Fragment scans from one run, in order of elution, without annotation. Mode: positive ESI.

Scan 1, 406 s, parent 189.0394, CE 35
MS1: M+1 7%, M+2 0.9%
89.0005 11
115.0598 24
128.0333 4
129.0803 6
142.9711 81
146.0929 4
157.0280 29
158.9821 7
170.2020 16
170.8519 100

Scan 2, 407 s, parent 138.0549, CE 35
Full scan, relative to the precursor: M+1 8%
67.0979 12
83.0280 35
92.0363 100
93.0775 31
96.1107 18
110.9543 43
113.1072 24
115.1532 22
120.1020 74

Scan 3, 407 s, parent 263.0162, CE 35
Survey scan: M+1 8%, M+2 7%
102.0771 5
129.9409 16
147.9764 19
172.0944 5
185.1235 4
199.0261 12
210.0706 6
216.9837 69
218.1059 6
227.0488 30
228.0331 31
228.9978 4
244.9869 100
246.1494 10

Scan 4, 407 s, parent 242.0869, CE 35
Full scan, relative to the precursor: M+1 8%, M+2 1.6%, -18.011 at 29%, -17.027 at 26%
189.1487 16
206.8192 19
224.0055 100
224.8672 44

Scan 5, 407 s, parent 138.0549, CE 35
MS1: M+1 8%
94.1125 100
94.9328 12
96.0156 6
107.8486 6
111.0335 12
119.8447 31
121.1079 18
122.0687 12

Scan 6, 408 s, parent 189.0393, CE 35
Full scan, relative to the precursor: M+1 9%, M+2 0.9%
88.9982 16
115.0370 29
127.0351 4
128.0500 7
129.0586 7
133.0649 4
142.9749 100
146.1118 6
156.9878 40
158.9953 11

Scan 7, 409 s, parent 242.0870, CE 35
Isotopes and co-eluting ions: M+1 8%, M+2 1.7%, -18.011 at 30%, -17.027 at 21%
188.9605 20
207.0580 13
223.9575 100
224.9680 40

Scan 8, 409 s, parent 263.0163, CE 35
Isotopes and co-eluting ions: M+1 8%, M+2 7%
148.0639 17
185.1277 4
199.0031 9
210.0067 7
217.0560 74
218.1678 5
226.9753 26
228.0412 34
245.0203 100
246.0587 9

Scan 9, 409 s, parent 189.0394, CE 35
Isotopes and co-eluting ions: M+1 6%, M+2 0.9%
85.1099 4
89.0243 12
115.0292 23
128.0779 7
129.0965 5
143.0050 84
146.0762 5
156.9659 32
158.9975 8
170.1743 18
170.8327 100

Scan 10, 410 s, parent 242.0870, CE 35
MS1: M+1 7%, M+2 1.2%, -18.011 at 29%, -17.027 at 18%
189.0320 19
206.7758 18
224.0072 100
224.8684 39

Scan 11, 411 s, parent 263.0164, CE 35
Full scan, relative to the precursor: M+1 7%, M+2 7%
102.0592 5
130.1308 23
147.9961 16
172.1177 5
185.0503 4
199.0676 13
210.0252 4
217.0431 76
218.1961 6
226.9914 27
227.9934 28
245.0051 100
246.0480 6

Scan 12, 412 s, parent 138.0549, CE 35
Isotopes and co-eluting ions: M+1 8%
71.1033 10
80.9699 42
92.1200 61
93.0909 21
94.1201 100
95.0329 47
97.0569 14
100.9369 16
109.1268 14
110.1077 13
111.0831 45
119.1297 54
120.0267 9

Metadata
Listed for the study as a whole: Jatropha curcas, blank sample
MS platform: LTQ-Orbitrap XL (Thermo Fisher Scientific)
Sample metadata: organism: Jatropha curcas; dev stage: stage 2; isolate: KDRI2022_SE15_JC0002; tissue: fruit
Study: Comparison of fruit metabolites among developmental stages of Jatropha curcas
